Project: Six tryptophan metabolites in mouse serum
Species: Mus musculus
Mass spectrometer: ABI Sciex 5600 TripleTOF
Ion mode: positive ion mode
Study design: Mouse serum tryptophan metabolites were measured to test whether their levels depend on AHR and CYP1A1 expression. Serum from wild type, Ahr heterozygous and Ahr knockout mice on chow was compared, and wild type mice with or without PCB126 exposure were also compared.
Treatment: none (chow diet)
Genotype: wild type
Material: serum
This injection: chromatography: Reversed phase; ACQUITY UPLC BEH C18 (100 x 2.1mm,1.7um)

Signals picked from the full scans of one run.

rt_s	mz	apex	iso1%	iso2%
443	841.1771	5.1e2	-	-
443	729.7744	4.1e2	-	-
443	167.1058	3.8e2	-	-
446	197.1163	2.3e3	-	-
446	271.0867	1.5e3	-	-
446	237.1093	1.3e3	-	-
446	523.2457	9.3e2	-	-
446	179.1059	3.9e2	-	-
448	259.1529	2.3e3	-	-
448	375.0686	1.1e3	-	-
448	789.1541	7.5e2	-	-
448	915.5499	7.5e2	-	-
448	895.5540	6.2e2	83	-
448	784.8182	5.8e2	-	-
448	295.1503	5.2e2	-	-
448	641.0635	3.5e2	-	-
451	873.0148	1.3e3	-	-
451	983.0778	1.2e3	88	-
451	872.0147	9.2e2	-	-
451	413.2707	7.8e2	-	-
451	798.2426	7.3e2	-	-
451	992.5692	4.8e2	-	-
451	821.8621	4.7e2	-	-
451	755.2159	4.5e2	-	-
451	678.0814	3.2e2	-	-
453	927.5444	1.7e3	49	-
453	797.9756	1.2e3	-	-
453	863.2029	7.1e2	-	-
453	858.5187	4.7e2	-	-
453	793.4826	4.4e2	-	-
453	965.5792	3.8e2	-	-
456	553.3186	1.4e3	-	-
456	322.2204	1.3e3	-	-
456	991.5793	6.1e2	-	-
456	770.2130	5.9e2	-	-
456	825.5015	5.9e2	79	-
456	997.5895	5.7e2	-	-
456	678.4277	5.4e2	-	-
456	752.4701	5.3e2	-	-
456	954.8919	4.6e2	-	-
456	853.0191	4.4e2	-	-
456	984.5853	3.6e2	-	-
456	920.5514	3.5e2	-	-
459	991.2202	1.4e3	-	-
459	155.1060	1.2e3	-	-
459	789.9827	4.8e2	-	-
459	825.7550	4.5e2	-	-
459	917.8685	4.2e2	-	-
461	964.5834	6.2e2	-	-
461	786.9948	5.0e2	-	-
461	245.1146	4.6e2	-	-
461	866.2843	3.8e2	-	-
461	909.5528	3.3e2	-	-
464	361.2193	7.2e2	-	-
464	991.9172	5.9e2	-	-
464	900.5578	5.3e2	-	-
464	936.5707	5.1e2	-	-
464	863.5388	4.5e2	-	-
464	955.5666	4.3e2	-	-
464	904.5477	3.5e2	-	-
464	782.9853	3.3e2	-	-
464	941.5606	3.1e2	-	-
464	977.3530	2.9e2	-	-
464	980.0839	2.8e2	-	-
464	869.5348	2.7e2	-	-
464	266.1382	2.3e2	-	-
466	479.2814	1.5e3	-	-
466	922.5485	7.6e2	-	-
466	992.6031	5.9e2	-	-
466	866.5345	4.1e2	-	-
466	992.3530	3.7e2	-	-
466	959.8994	3.6e2	-	-
466	811.2558	3.2e2	-	-
466	89.9393	2.1e2	-	-
469	259.1534	1.7e3	-	-
469	848.5084	4.6e2	-	-
469	885.8554	4.2e2	-	-
469	838.5143	4.1e2	54	-
469	239.1252	3.7e2	-	-
469	731.2043	3.5e2	-	-
469	856.2709	2.6e2	-	-
469	675.4216	2.5e2	-	-
469	937.9177	2.3e2	-	-
469	988.3552	2.0e2	-	-
471	996.5901	6.9e2	126	-
471	974.6034	5.5e2	-	-
471	905.5521	5.3e2	-	-
471	860.5281	4.9e2	-	-
471	922.0714	4.7e2	-	-
471	894.3078	4.3e2	154	-
471	931.5529	4.1e2	-	-
471	937.5787	4.1e2	-	-
471	759.4725	3.8e2	-	-
471	223.0932	3.7e2	-	-
471	869.7900	3.5e2	130	-
471	894.5515	3.5e2	-	-
471	982.5815	3.3e2	-	-
471	838.7683	3.2e2	112	-
471	959.2349	3.1e2	-	-
471	897.3090	3.0e2	-	-
